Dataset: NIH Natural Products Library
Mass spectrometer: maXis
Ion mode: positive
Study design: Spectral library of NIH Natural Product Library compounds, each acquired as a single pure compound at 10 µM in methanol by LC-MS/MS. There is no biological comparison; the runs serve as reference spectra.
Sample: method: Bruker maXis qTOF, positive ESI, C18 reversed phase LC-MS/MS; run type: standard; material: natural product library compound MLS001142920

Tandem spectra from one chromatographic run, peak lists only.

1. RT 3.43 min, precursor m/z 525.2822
mass	int
525.2877	100.0
256.1033	19.0
297.8916	11.3
499.9047	10.3
326.8774	10.1
326.9134	10.1
201.0187	9.9
351.0437	9.6
422.8689	9.6
266.0892	8.9

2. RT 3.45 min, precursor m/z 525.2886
mass	int
525.2905	100.0
256.1097	30.4
255.1012	10.3
283.8998	9.5
364.1294	8.8
433.9566	8.8
244.1274	8.1
337.9337	7.6
245.0924	7.5
434.9540	7.5

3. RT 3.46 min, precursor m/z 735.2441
mass	int
387.1071	100.0
371.1366	82.1
388.1163	65.2
563.9478	48.2
447.4622	46.4
453.9779	41.1
201.0581	38.4
424.6550	38.4
215.0458	35.7
534.8767	33.0

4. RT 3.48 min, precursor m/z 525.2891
mass	int
525.2880	100.0
330.8111	70.1
236.0842	63.2
404.9875	57.5
256.1134	54.0
291.0265	51.7
413.9040	46.0
300.1939	43.7
261.1221	42.5
233.2092	41.4

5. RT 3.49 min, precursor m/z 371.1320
mass	int
256.1078	100.0
215.0811	32.0
241.0828	22.9
203.0923	22.7
186.0739	21.4
240.0785	19.9
257.1089	19.5
204.0619	17.2
188.0780	17.0
214.0796	16.3

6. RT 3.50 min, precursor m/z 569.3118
mass	int
569.3178	100.0
152.9450	20.1
218.0772	8.6
545.9529	8.2
175.9848	7.7
164.9243	7.5
387.8926	6.9
350.8755	6.8
389.6743	6.8
200.9338	6.6

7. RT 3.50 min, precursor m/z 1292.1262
mass	int
371.1323	100.0
288.1329	38.4
372.1300	30.8
373.1335	29.0
296.1180	25.0
289.1282	23.2
107.9684	21.9
328.1228	21.4
748.6619	20.1
904.9230	20.1

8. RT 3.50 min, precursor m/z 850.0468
mass	int
808.0032	100.0
543.9690	36.0
583.9832	36.0
357.0465	35.4
808.9874	35.4
179.9623	32.3
808.1962	29.9
307.8948	28.7
468.7045	27.4
522.8843	27.4

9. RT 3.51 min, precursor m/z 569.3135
mass	int
569.3115	100.0
391.9367	40.2
156.9497	31.1
296.1796	30.5
271.0729	29.9
131.0078	29.3
320.9309	28.7
212.9174	26.8
463.4966	26.2
511.8969	25.6

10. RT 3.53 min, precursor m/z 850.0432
mass	int
807.9977	100.0
809.0145	48.6
283.9164	46.7
133.9907	40.9
154.9973	40.0
257.9733	36.2
511.8383	36.2
662.3212	35.2
235.9741	32.4
543.9783	32.4

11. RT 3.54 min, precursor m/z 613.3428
mass	int
613.3478	100.0
432.8022	18.8
329.9972	16.7
365.1668	16.3
305.8691	15.9
428.8693	14.7
384.2869	14.3
414.8359	14.3
175.0330	12.7
292.9005	12.7

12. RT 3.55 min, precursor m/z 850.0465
mass	int
807.9990	100.0
256.9419	37.9
209.1184	35.3
402.9674	33.3
563.9716	33.3
822.3295	32.7
694.0034	32.0
207.0627	29.4
452.9775	28.8
474.9647	26.8

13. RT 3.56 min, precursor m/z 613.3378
mass	int
613.3417	100.0
268.0307	64.4
229.0909	51.5
365.0565	49.5
177.0426	46.5
238.1438	45.6
359.8728	45.6
292.9038	41.6
243.1207	40.6
313.1029	40.6

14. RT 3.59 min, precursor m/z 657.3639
mass	int
657.3672	100.0
151.1754	24.0
257.1491	23.5
394.8301	22.6
246.9778	20.4
542.1460	19.9
241.0829	19.5
256.1146	19.5
442.0221	19.5
333.9534	19.0

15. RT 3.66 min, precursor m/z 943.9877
mass	int
943.9896	100.0
483.9642	48.0
554.0187	45.5
221.0914	42.3
326.1039	33.3
349.0289	33.3
627.8488	33.3
420.8083	32.5
933.4583	28.5
280.1528	27.6

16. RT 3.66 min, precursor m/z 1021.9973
mass	int
943.9848	100.0
344.9100	60.0
568.9831	47.0
261.0028	42.0
689.1358	42.0
252.1565	41.0
438.9980	37.0
539.7947	36.0
1005.9414	36.0
861.9313	34.0

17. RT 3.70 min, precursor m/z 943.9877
mass	int
943.9959	100.0
726.7691	34.6
518.9461	32.1
120.9920	30.9
133.9793	30.9
424.4663	27.8
749.0871	25.3
409.2244	24.1
404.8796	23.5
424.9709	23.5

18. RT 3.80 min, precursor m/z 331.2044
mass	int
331.2023	100.0
240.8699	34.6
136.9700	33.6
329.1916	33.6
194.9083	29.8
204.0721	29.8
329.3541	21.2
196.9253	11.5
197.0678	4.8

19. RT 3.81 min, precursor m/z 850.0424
mass	int
808.0051	100.0
381.2144	50.0
298.1114	41.0
675.9811	41.0
734.8831	40.0
246.0156	39.0
563.9526	37.0
455.9563	35.0
505.1783	34.0
566.1288	34.0

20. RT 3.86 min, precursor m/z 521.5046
mass	int
122.0605	100.0
395.9862	94.6
451.9574	91.1
305.9563	89.3
201.1005	85.7
342.8396	82.1
342.9207	80.4
229.9111	78.6
395.4794	75.0
124.9915	64.3

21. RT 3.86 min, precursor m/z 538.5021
mass	int
343.8278	100.0
348.3674	100.0
235.1217	87.0
368.9610	87.0
379.8791	87.0
472.4999	85.2
180.9704	81.5
319.9192	81.5
494.2510	81.5
257.1078	79.6

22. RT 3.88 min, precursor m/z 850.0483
mass	int
807.9957	100.0
220.9438	49.1
582.0034	43.8
283.0854	42.1
431.9580	41.2
809.0170	41.2
167.9207	37.7
461.8571	37.7
540.9514	37.7
636.0794	36.8

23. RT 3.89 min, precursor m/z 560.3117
mass	int
560.3130	100.0
205.0770	52.6
512.7441	41.4
331.0176	37.9
379.9140	37.9
484.1745	37.9
251.0169	37.1
233.0300	36.2
310.8636	35.4
415.8176	35.4

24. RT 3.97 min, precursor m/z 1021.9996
mass	int
943.9880	100.0
175.0409	45.8
393.9528	37.5
267.0703	33.3
597.8978	33.3
828.4590	33.3
367.1509	31.7
120.9875	30.0
638.6971	30.0
704.8358	30.0

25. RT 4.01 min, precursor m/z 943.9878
mass	int
944.0016	100.0
942.0038	42.1
704.7045	39.5
215.0838	38.6
423.5035	37.7
395.4756	36.8
362.0057	36.0
376.4424	36.0
270.0877	34.2
744.2271	34.2

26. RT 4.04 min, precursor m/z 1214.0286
mass	int
943.9765	100.0
292.9146	46.8
844.3765	44.9
266.8822	43.1
818.6880	42.2
131.9964	41.3
283.0896	40.4
485.0209	39.5
519.8043	39.5
945.0250	38.5

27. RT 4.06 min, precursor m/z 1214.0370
mass	int
944.0092	100.0
466.4801	52.0
107.9603	50.0
422.8568	46.1
920.8904	43.1
725.6972	40.2
729.9821	39.2
736.5033	38.2
523.2903	37.3
657.1284	37.3

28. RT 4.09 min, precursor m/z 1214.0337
mass	int
943.9977	100.0
788.4249	71.3
944.9974	64.9
1195.5995	57.5
592.8525	47.9
612.8635	46.8
293.0433	45.8
634.8353	41.5
440.2042	40.4
754.8398	39.4

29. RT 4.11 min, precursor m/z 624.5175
mass	int
271.0592	100.0
327.0213	85.8
272.0615	75.8
161.0217	54.5
363.0365	51.5
328.0116	48.5
218.9865	45.5
200.9848	44.4
391.0195	44.4
354.9964	43.4

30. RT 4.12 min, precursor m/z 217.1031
mass	int
181.0716	100.0
132.0029	77.3
117.0101	67.0
145.0236	65.9
168.0189	65.9
155.0049	64.8
151.0116	56.8
173.0153	56.8
147.9867	55.7
173.9998	52.3
